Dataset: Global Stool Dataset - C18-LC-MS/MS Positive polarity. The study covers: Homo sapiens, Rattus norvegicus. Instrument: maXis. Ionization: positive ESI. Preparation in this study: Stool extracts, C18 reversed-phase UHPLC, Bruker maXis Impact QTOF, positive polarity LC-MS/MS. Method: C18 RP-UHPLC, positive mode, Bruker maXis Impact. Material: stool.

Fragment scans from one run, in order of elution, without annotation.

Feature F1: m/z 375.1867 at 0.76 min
375.1859:100 373.2032:23 294.1406:20 285.1559:21 271.1244:21 257.1244:17 230.0457:17 228.0918:18 219.1470:20 209.0540:18 199.1770:27 198.1152:22 197.0970:19 195.1146:19 171.0792:20 166.0842:25 152.0748:18 147.0760:40 146.0927:20 141.0632:20 129.1017:39 120.0820:40

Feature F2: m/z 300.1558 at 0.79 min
300.1550:16 253.1522:6 236.1297:5 223.0548:20 221.0582:62 219.0392:7 214.1133:6 205.0354:5 204.0309:16 187.0917:10 186.0893:100 185.1639:6 185.0821:52 182.0935:10 169.0664:9 156.0743:5 154.0980:5 144.1013:6 129.1013:5 126.0883:5 108.0682:19 107.0611:8

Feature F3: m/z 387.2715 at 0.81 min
387.2701:100 385.1991:74 274.1868:50 257.1609:38 224.1306:40 217.1112:33 212.0994:54 212.0739:40 211.1539:99 208.0929:55 207.1112:33 204.1007:44 197.1278:62 186.0923:40 177.0674:44 167.0828:39 157.1044:41 148.0604:35 140.1046:38 132.1029:57 130.0851:33 129.0625:41

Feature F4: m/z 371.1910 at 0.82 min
371.1924:100 353.1861:12 327.1645:9 323.1653:9 311.1649:9 271.1444:13 254.1219:9 242.1135:22 226.1173:11 224.0999:10 217.1008:10 210.1377:12 207.1190:9 200.1026:12 180.0674:9 178.0851:9 139.0487:10 139.0425:9 130.0874:13 120.0798:19 116.0717:11 110.0716:13

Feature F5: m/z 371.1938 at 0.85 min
371.1932:100 369.1705:15 271.1412:8 250.1263:8 242.1169:9 239.1060:9 236.1074:8 224.1029:8 201.1008:7 200.1001:19 168.0711:9 167.0878:7 156.0795:7 147.0762:12 136.0759:8 130.0525:10 129.1030:11 128.0813:7 124.0773:7 120.0814:9 110.0706:8 102.0594:7

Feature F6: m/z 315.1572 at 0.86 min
315.1527:100 313.1773:56 286.1489:94 225.1231:74 215.1354:40 206.0885:37 200.1000:45 197.1281:41 196.1201:72 186.0985:40 185.0914:87 178.0867:48 173.1277:55 167.0792:74 149.0700:37 141.0663:47 137.0667:40 136.0729:62 128.1077:42 120.0818:50 116.0678:45 110.0706:42

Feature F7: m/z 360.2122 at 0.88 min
358.1683:38 344.1582:39 302.1140:54 270.0867:100 269.0862:34 257.1196:32 247.1253:62 230.1219:32 216.1248:33 212.0875:32 208.1357:40 199.1829:50 199.0805:53 188.0697:47 185.1638:77 162.0540:54 148.0614:90 146.0926:50 140.0720:36 130.0506:43 129.1034:42 100.0779:42

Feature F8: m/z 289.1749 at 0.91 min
289.1762:100 271.1090:18 214.0891:23 196.1053:23 189.1224:40 178.0970:33 166.0863:15 159.0768:17 146.0883:15 146.0629:20 143.1180:25 139.0527:17 129.1019:18 128.0724:17 126.0889:15 123.0399:18 120.0802:20 112.0828:16 110.0725:19 110.0290:16 107.0472:15 101.0620:33

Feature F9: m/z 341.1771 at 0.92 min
341.1781:100 339.1937:26 339.1605:21 324.1554:23 279.1132:20 269.1201:27 253.1274:25 241.1221:24 223.1056:47 211.1097:22 210.1187:32 200.1027:39 196.1058:20 180.0982:25 178.0830:20 154.0863:28 144.0450:26 136.0795:28 121.0943:20 120.0815:37 111.0742:26 110.0702:25

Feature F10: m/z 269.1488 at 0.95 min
269.1489:100 267.1659:14 267.1324:16 231.0863:14 207.1163:17 170.1138:20 169.0953:16 164.0866:15 162.0538:14 161.0845:17 161.0483:16 154.0843:17 153.0727:18 152.1069:16 152.0771:21 138.0916:15 136.0770:15 129.0999:14 123.0933:14 123.0449:20 120.0808:30 109.0750:15

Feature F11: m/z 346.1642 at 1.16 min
346.1667:74 344.1154:20 286.1410:22 285.1348:100 284.1296:28 282.1631:14 273.1209:17 269.1301:17 246.1115:26 240.1430:14 238.1226:14 187.0834:15 186.1121:14 186.0891:27 185.0885:19 183.1065:14 168.0729:19 167.0807:36 158.0878:14 157.1004:16 136.0774:23 127.0370:20

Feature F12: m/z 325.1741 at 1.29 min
325.1732:65 323.1617:43 256.0795:27 252.0147:31 236.1157:40 236.0823:26 235.1237:35 233.0932:31 225.1237:100 210.1117:30 197.1296:33 196.0937:33 177.1071:31 176.0664:28 166.0578:31 157.0741:28 150.0950:29 139.0551:31 136.0742:32 121.0836:31 120.0826:57 103.0569:30

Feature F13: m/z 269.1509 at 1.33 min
251.1418:62 234.0995:54 227.0645:76 224.1058:61 213.1318:69 209.0535:74 208.1012:63 184.0048:75 179.0047:74 169.0928:58 166.1014:64 165.1028:57 162.0546:68 160.9878:100 159.0913:56 155.0804:63 152.0701:61 151.0842:67 149.1072:66 136.0744:63 96.9786:59 96.0461:70

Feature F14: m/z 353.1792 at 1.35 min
353.1827:100 351.1515:22 337.1822:18 255.1342:14 253.1286:19 252.1329:14 245.1266:17 236.1296:18 221.1201:16 208.0932:20 207.1093:15 205.1265:15 204.0518:15 192.0706:14 190.0840:14 172.0735:17 166.0857:17 150.0559:15 140.0833:14 136.0743:33 120.0817:30 112.0782:15

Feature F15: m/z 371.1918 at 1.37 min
371.1934:100 369.1642:7 353.1785:8 285.1552:7 271.1358:5 268.1309:8 253.1550:6 240.1320:7 223.1192:6 218.0804:5 210.1018:7 200.1055:7 199.1797:7 197.1595:8 185.1654:9 147.0764:11 130.0516:10 129.1046:5 126.0905:5 120.0791:9 119.0538:7 96.0547:5

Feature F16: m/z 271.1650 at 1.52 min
271.1652:100 269.1480:19 255.0753:18 254.1554:19 215.0697:16 206.0794:19 181.0990:18 180.1064:18 177.0970:21 166.0938:17 156.1056:20 152.0710:26 139.0917:20 138.0565:15 136.0770:25 133.0668:20 129.0990:16 124.0904:17 112.0720:16 110.0707:27 108.0816:25 100.0761:15

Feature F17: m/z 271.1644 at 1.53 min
271.1658:100 269.1477:23 252.1350:14 210.0726:22 209.1005:11 207.1128:13 185.0969:11 183.0924:13 177.0380:11 174.1064:14 171.1122:30 167.0863:11 154.0854:17 153.0720:12 152.0681:19 144.1028:14 142.0875:13 136.0757:31 129.1007:15 124.0760:13 120.0771:12 111.0411:16

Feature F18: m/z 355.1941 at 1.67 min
355.1926:100 353.1753:33 297.1581:23 237.1193:25 232.1010:30 226.0851:26 209.1146:35 202.0688:23 197.0735:27 195.1471:23 194.0954:25 192.0661:29 172.0822:31 164.1037:41 161.0816:30 139.0384:25 137.0579:35 136.0699:25 133.0708:23 129.0983:29 120.0799:43 110.0735:28

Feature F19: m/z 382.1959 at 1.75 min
380.1744:37 380.1427:27 320.1568:24 283.1271:30 281.1342:24 260.1050:24 253.1255:25 246.1119:29 215.0768:26 206.1187:24 182.0766:33 174.1022:23 173.1266:30 166.0851:30 165.0593:24 162.0937:24 142.0829:29 137.0541:25 136.0752:100 135.0890:23 120.0808:49 110.0699:28

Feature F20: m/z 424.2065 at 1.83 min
424.2096:27 406.1187:15 337.1691:18 286.0584:17 249.1520:35 246.0734:16 233.1091:18 231.1063:19 224.0487:20 212.1000:25 208.0579:18 161.0591:22 157.0584:15 155.0784:17 153.0683:15 139.0901:24 137.0707:22 136.0750:100 126.0533:24 124.0367:16 121.0837:19 120.0790:33

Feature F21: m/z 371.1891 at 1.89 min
371.1907:100 369.2010:25 369.1360:17 330.0443:13 311.1629:17 298.1559:19 271.1389:15 263.1361:13 224.1006:13 199.1816:19 195.1125:12 187.1090:13 180.0768:12 172.0967:13 171.1093:15 166.0797:14 162.0887:15 139.0866:12 137.0826:14 129.1042:19 110.0724:19 100.0780:13

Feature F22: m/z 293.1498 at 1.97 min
293.1460:22 260.1072:25 250.1210:23 247.1474:28 195.1118:100 192.0875:29 190.0647:22 176.0742:25 175.1232:24 163.0425:23 162.0562:27 151.0756:24 146.0870:23 146.0557:49 144.0799:27 139.0340:23 136.0759:67 120.0802:53 119.0531:23 115.9600:35 114.0525:24 96.0447:24

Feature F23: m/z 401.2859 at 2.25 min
401.2852:100 399.2018:33 288.2015:30 286.1459:22 271.1710:33 229.1518:30 227.0616:20 225.1696:34 223.1073:19 202.0905:21 187.1064:36 183.1492:22 169.1007:19 167.0309:28 157.1032:19 152.0563:20 150.0569:23 140.0824:26 136.0773:32 129.1013:29 120.0789:29 112.0853:30

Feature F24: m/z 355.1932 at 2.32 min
355.1932:100 353.2046:9 337.1855:10 335.1473:11 255.1402:9 254.1255:10 237.1182:12 235.1117:9 228.1270:11 218.1172:13 210.1104:9 208.1096:9 197.1223:11 193.0970:13 190.0942:11 181.0199:9 177.1023:10 176.0643:10 152.0698:21 142.0478:10 136.0777:21 135.0540:11

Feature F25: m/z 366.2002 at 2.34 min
364.1688:14 347.1585:15 259.1031:15 253.1188:27 219.1498:36 211.0952:14 188.0706:15 187.1422:43 187.0742:15 185.0699:15 184.1026:17 178.0728:16 170.0565:15 166.0872:17 164.0432:15 156.0769:17 155.0070:14 136.0381:15 121.0833:31 120.0803:100 110.0700:22 103.0533:32

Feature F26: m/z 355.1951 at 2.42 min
355.1964:100 338.1357:11 337.1890:9 237.1289:12 228.0873:8 227.1402:12 212.1138:8 197.1351:11 196.0973:8 195.1140:9 194.1181:7 183.1093:8 182.1223:9 180.0675:8 175.1111:8 175.0886:10 167.0845:8 152.0721:8 151.0848:9 143.1140:8 137.0737:12 136.0779:8

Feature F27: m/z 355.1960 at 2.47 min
355.1953:100 337.1855:7 280.1573:6 265.1224:6 255.1378:6 252.0894:7 227.1416:6 221.0853:8 220.0989:6 211.1064:7 209.1269:6 198.1028:6 197.0988:7 196.0941:11 195.1102:7 178.0824:6 175.1046:6 171.1072:7 169.1343:6 136.0770:16 120.0782:6 115.0500:6

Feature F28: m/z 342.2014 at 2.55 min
340.2212:42 281.1311:45 240.0861:51 233.1030:37 225.1659:39 224.0916:100 209.0961:38 197.1331:45 183.1087:95 180.0991:71 159.0959:36 155.1135:79 154.0922:41 152.1075:51 141.1042:49 139.0933:39 136.0725:40 129.1029:44 127.0878:42 124.0386:98 110.0739:73 101.0586:48

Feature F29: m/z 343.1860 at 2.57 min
343.1878:100 323.1580:14 301.1776:10 296.1127:11 250.1176:10 226.1157:11 208.0941:10 205.0917:11 198.1120:10 186.1211:11 181.1020:10 178.1140:10 166.0882:10 164.0716:11 156.1030:10 152.1038:13 152.0714:10 141.1022:17 136.0753:17 129.1012:10 110.0683:10 101.0605:13

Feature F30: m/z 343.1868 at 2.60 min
343.1847:100 341.1815:11 341.1746:12 281.0954:10 269.1118:13 267.1773:10 266.1282:11 255.0661:10 243.1359:17 227.0847:11 226.1091:12 224.0890:22 210.0783:11 207.1115:13 187.1091:24 183.1109:11 182.0958:11 155.1176:11 152.0681:14 149.0631:10 148.0751:13 141.1026:19

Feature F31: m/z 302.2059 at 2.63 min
285.1262:28 255.1094:20 255.0686:18 242.0564:28 231.1700:40 217.0790:14 206.0869:17 203.1350:17 197.0995:14 195.0830:18 187.0904:23 185.1294:18 158.1333:24 157.1332:100 143.1164:34 136.0404:14 134.0587:17 132.0785:24 130.0633:15 129.1023:24 110.0699:15 108.0788:16

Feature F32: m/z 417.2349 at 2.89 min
415.2200:45 415.2136:44 275.1367:34 267.1339:34 229.1554:39 229.1236:41 201.1219:78 197.1230:47 196.0950:34 189.1259:41 188.1502:37 187.1427:43 187.1097:49 187.0718:72 159.0775:100 159.0436:35 143.1172:79 142.1240:43 141.0653:54 130.0909:37 129.1014:44 120.0809:44

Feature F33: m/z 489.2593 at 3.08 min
487.2035:33 247.1295:38 243.1371:55 241.0834:40 231.1746:43 231.0973:100 228.1340:31 215.1392:62 213.0890:47 202.1282:31 201.1219:37 200.1402:41 197.1287:45 183.0797:44 171.1126:38 157.0948:40 146.0945:38 143.1159:48 136.0752:38 129.1025:39 129.0649:30 120.0802:32

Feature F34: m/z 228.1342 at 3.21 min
210.0737:1 209.0717:3 200.0909:9 199.0876:56 183.0844:1 182.0796:16 181.0772:100 180.0684:3 179.0612:3 155.0667:7 154.0663:43 153.0572:3 145.0643:1 130.0656:1 128.0507:1 127.0556:3

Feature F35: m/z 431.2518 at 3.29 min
272.1721:46 243.1352:58 229.1558:88 215.1419:40 201.1257:66 200.1400:41 197.1307:92 192.1225:41 188.0730:50 173.1298:88 171.1134:62 170.0593:63 159.0927:84 156.0741:58 155.1159:43 150.0580:40 143.1184:100 143.0905:38 136.0763:62 133.0659:38 129.1022:63 110.0743:50

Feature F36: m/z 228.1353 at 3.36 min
209.0726:3 201.0904:2 200.0909:9 199.0878:54 183.0813:1 182.0800:19 181.0771:100 180.0686:3 179.0615:4 156.0714:1 155.0667:10 154.0661:45 153.0585:5 145.0652:2 141.0572:1 130.0659:1 128.0500:2 127.0555:5

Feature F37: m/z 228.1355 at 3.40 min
209.0710:3 201.0948:2 200.0910:8 199.0873:57 183.0779:2 182.0805:16 181.0771:100 180.0678:6 179.0609:4 165.1269:2 156.0664:2 155.0679:8 154.0663:60 153.0569:4 147.1154:2 141.0560:2 140.0563:1 138.1015:2 133.1029:1 130.0690:2 127.0546:5 120.0862:2

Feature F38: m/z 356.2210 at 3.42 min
354.1417:55 313.0772:37 295.1203:41 293.1245:39 267.1150:37 249.1039:60 238.1231:38 200.1405:100 183.1146:41 183.0917:50 158.0874:39 155.1179:40 152.0699:56 150.0568:65 146.0991:38 146.0630:39 139.0350:42 136.0760:61 134.0624:46 130.0640:60 129.1038:45 120.0821:72

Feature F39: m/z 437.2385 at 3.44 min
437.2388:100 435.2471:11 435.2199:9 435.1839:11 325.1761:8 263.1420:8 256.0933:7 249.1214:10 235.1120:8 205.0988:9 200.0926:8 191.0763:10 183.1115:9 177.1020:8 173.0953:9 166.0899:11 159.0915:9 152.0670:8 129.1026:12 120.0812:25 110.0731:10 108.0814:9

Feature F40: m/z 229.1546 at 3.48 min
227.0833:5 209.0694:3 200.0901:12 199.0881:44 182.0797:24 181.0774:100 180.0693:3 179.0626:4 155.0660:8 154.0662:47 153.0575:4 151.1107:5 149.0986:6 146.1036:2 145.1013:2 145.0671:3 133.1011:3 131.0821:4 127.0571:5 121.1015:4 117.0569:4 105.0691:5

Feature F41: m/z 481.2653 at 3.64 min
481.2677:100 479.2063:6 433.1864:5 364.1848:5 285.1748:5 259.1332:7 236.0412:4 215.1418:7 207.1161:7 204.1047:5 201.1330:5 187.1120:5 183.1149:5 182.0809:6 173.0618:5 171.1068:4 157.1353:7 151.0744:4 136.0747:11 129.1029:10 120.0837:6 110.0711:5

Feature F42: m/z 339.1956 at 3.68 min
339.1911:3 198.0852:3 197.0832:31 196.0986:100 195.1152:2 194.1198:4 182.0833:9 181.0984:9 165.0550:3 164.0723:9 163.0880:7 154.0879:2 152.0788:2 151.0771:7 137.0837:5 137.0621:5 136.0777:23 130.0649:2 126.0929:9 122.0605:3 121.0845:2 120.0830:5

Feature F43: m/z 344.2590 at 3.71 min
342.1753:9 297.1467:7 285.1298:6 269.1300:6 246.1886:7 245.1884:25 231.1730:12 229.1556:10 225.1003:6 213.1624:18 199.1790:11 186.1689:7 185.1667:100 184.0819:6 183.1514:6 167.1615:6 146.0954:7 136.0807:6 132.1035:8 130.0639:7 129.1054:7 110.0712:7

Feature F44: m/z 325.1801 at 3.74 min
325.1843:2 323.2060:2 305.1558:1 267.0692:2 250.1102:2 249.1311:2 222.1178:2 208.1353:2 208.0987:1 194.1206:2 183.0890:3 182.0828:14 165.0767:11 164.0726:100 152.0678:2 148.1162:2 137.0806:6 136.0773:55 126.0922:3 122.0628:3 96.0455:2 91.0593:2

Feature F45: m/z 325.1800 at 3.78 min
267.0685:1 250.1068:2 194.1167:1 183.0876:3 182.0826:20 178.1257:1 166.0555:2 165.0750:15 165.0020:2 164.0727:100 152.0745:1 138.0910:1 138.0656:1 137.0806:7 137.0617:7 136.0776:75 127.0954:2 126.0925:14 124.0776:4 122.0606:4 108.0819:1 108.0463:1

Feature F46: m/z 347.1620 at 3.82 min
347.1619:55 345.1873:33 304.1336:30 285.0808:48 270.0545:35 267.0689:42 251.1544:31 247.1466:40 247.1134:33 222.0699:54 204.0669:45 184.0808:33 176.0397:33 174.0926:34 160.0763:30 157.1353:68 146.0648:41 141.1041:32 136.0757:44 129.1012:29 123.0430:32 120.0825:100

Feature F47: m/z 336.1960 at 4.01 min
334.1691:6 287.1412:6 260.1410:7 221.1255:6 213.1101:7 196.0950:6 195.1219:9 190.0864:7 181.0996:6 178.0851:7 177.1019:12 167.0915:8 166.0887:44 148.0723:6 144.1247:11 143.1196:100 142.0864:6 131.0520:11 121.0849:8 120.0826:99 107.0720:8 103.0553:8

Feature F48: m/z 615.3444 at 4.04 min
387.2292:92 320.1791:42 312.1571:32 286.1458:47 284.2050:52 281.1676:34 280.1677:32 272.1618:37 246.1161:36 243.1373:39 229.1217:32 215.1409:100 214.1217:34 211.1144:33 201.1287:42 187.0706:62 185.0946:89 167.0827:78 159.0900:47 157.1027:31 136.0779:44 129.1034:42

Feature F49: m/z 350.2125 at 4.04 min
348.2090:31 332.1240:19 284.1300:17 276.1131:17 189.0759:18 188.1104:17 188.0727:68 180.1049:24 176.0760:22 175.0847:19 170.0618:17 166.0892:42 159.0901:27 157.1352:76 149.0595:17 146.0605:31 145.0987:17 136.0788:29 134.1037:19 130.0907:16 130.0667:23 120.0832:100

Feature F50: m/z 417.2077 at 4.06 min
417.2073:100 415.1647:13 397.1928:10 345.1877:10 317.1555:25 299.1433:10 290.1408:20 274.1350:11 273.1249:23 241.0823:10 205.0522:13 199.0640:11 187.1111:11 180.1031:15 168.1024:13 151.0930:11 150.0941:36 150.0574:40 137.0621:10 136.0763:19 120.0818:16 110.0714:10

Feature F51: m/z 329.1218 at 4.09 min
260.1333:23 259.0665:22 244.0974:31 243.0667:25 222.0986:23 221.1251:22 211.0807:22 195.0866:23 186.0416:22 184.0462:100 180.1000:44 156.0504:43 151.0675:23 144.0836:24 129.1013:30 126.0564:22 124.0770:44 123.0441:27 110.0744:34 110.0575:23 107.0492:24 98.0636:24

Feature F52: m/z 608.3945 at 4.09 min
606.3076:37 606.2537:44 389.1790:29 352.1202:28 321.0612:30 309.1929:34 306.1610:34 266.1642:31 263.1484:40 251.1086:28 249.1285:39 245.1162:100 245.0652:32 233.1690:42 231.1081:28 226.1116:30 181.0476:35 180.1042:31 177.1159:49 136.0775:60 133.0867:34 120.0835:35

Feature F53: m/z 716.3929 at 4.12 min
716.3956:45 585.2959:50 557.3056:34 486.2232:34 472.2094:22 468.2198:28 458.2262:27 415.1860:21 384.1817:23 357.1811:38 329.1827:42 316.1184:89 312.1606:23 294.1510:23 259.0916:29 229.1553:25 229.1187:44 228.1382:52 188.0775:27 187.0735:100 172.1156:20 171.1126:30

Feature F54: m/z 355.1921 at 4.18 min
303.1433:8 245.1921:5 216.1071:6 212.0965:14 202.0888:5 199.1832:17 198.0796:17 197.1049:10 196.1002:100 192.1120:9 184.0653:10 180.0679:25 178.1225:5 166.0539:6 163.1260:11 138.0574:19 137.0836:9 137.0620:5 136.0778:9 132.0968:5 126.0940:13 120.0795:10

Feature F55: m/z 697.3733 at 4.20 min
697.3699:100 457.2549:37 379.1025:19 370.1770:13 354.1557:13 347.1539:23 313.1552:19 308.1997:14 294.1175:18 261.1683:13 247.1441:17 245.1220:13 244.1283:15 229.1564:14 199.1840:13 183.0890:16 182.0831:32 166.0889:13 164.0738:29 137.0758:15 136.0780:15 110.0764:16

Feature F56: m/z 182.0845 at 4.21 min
180.1106:6 166.0695:4 140.0672:5 137.9673:4 137.0810:12 137.0490:5 136.0781:100 136.0471:4 127.0484:4 122.0632:8 119.0542:6 118.9430:5 108.0849:11 108.0474:5 97.9688:4 94.0722:4 93.0608:9 91.0578:11 71.0201:4 63.0114:5 62.9183:4 61.0142:4

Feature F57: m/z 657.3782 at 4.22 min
657.3761:100 431.1532:10 416.2633:11 356.1486:10 341.1538:15 334.1809:12 331.1649:14 313.1482:11 295.1438:14 286.1151:13 245.1239:11 243.1021:11 229.1600:12 229.1255:11 215.1413:15 199.1478:10 197.1006:10 182.0849:42 171.0782:11 164.0729:44 152.0718:13 147.1133:11

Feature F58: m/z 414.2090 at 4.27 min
412.2401:11 412.1858:9 289.1589:17 267.1383:14 249.1274:15 245.0729:8 231.1203:7 222.1311:7 221.1320:32 203.1186:8 203.0791:7 188.0748:9 186.0934:14 180.1051:9 177.1097:10 176.1106:51 166.0889:26 159.0952:12 158.0980:8 140.0718:7 121.0855:11 120.0829:100

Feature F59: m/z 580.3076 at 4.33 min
580.3052:6 533.1670:3 356.1517:3 326.1776:3 297.1319:3 278.1315:3 277.1265:14 276.1242:100 258.1139:6 245.1177:4 233.1685:6 229.1656:6 219.1520:3 217.1225:3 215.1403:5 186.0964:3 181.1061:5 180.1035:17 177.1071:3 151.1004:3 136.0758:3 120.0835:6

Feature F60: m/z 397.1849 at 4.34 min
397.1841:6 353.1836:3 352.1805:20 351.1784:100 247.1115:1 235.1118:2 191.0927:9 190.0903:85 188.0743:1 172.1147:1 165.0769:2 164.0738:17 162.0946:4 146.0988:6 144.0837:6 132.0827:2 131.0753:5 130.0676:4 119.0708:2 118.0681:20 117.0724:6 91.0566:1

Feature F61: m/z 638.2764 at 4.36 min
638.2780:33 579.1943:100 473.1562:34 452.2295:34 423.1554:40 347.1650:28 339.1376:27 284.1999:31 249.1671:48 244.1340:57 231.0668:31 229.1223:29 199.1830:31 187.1122:25 182.0807:26 180.1085:31 168.1065:25 164.0694:34 156.0773:42 143.0341:46 136.0778:30 120.0822:47

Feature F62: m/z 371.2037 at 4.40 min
371.2036:100 369.1841:2 353.1978:2 272.1500:8 271.1492:43 254.1454:2 253.1402:5 246.1224:2 223.1104:2 221.0815:2 209.1121:8 184.0982:1 183.1860:2 183.0933:2 180.1096:2 172.0941:1 171.0937:7 157.0959:2 156.0804:2 137.0255:1 110.0714:2 101.0617:2

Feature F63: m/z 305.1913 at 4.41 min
303.1380:5 260.0923:3 259.0887:5 244.1193:4 243.1196:7 239.0755:8 185.1015:3 182.1103:5 181.1081:11 180.1050:100 173.0983:4 162.0951:6 149.1034:4 138.0943:14 136.1152:4 136.0803:4 135.1068:4 124.0800:4 121.0905:12 120.0842:14 119.0514:5 106.0665:5
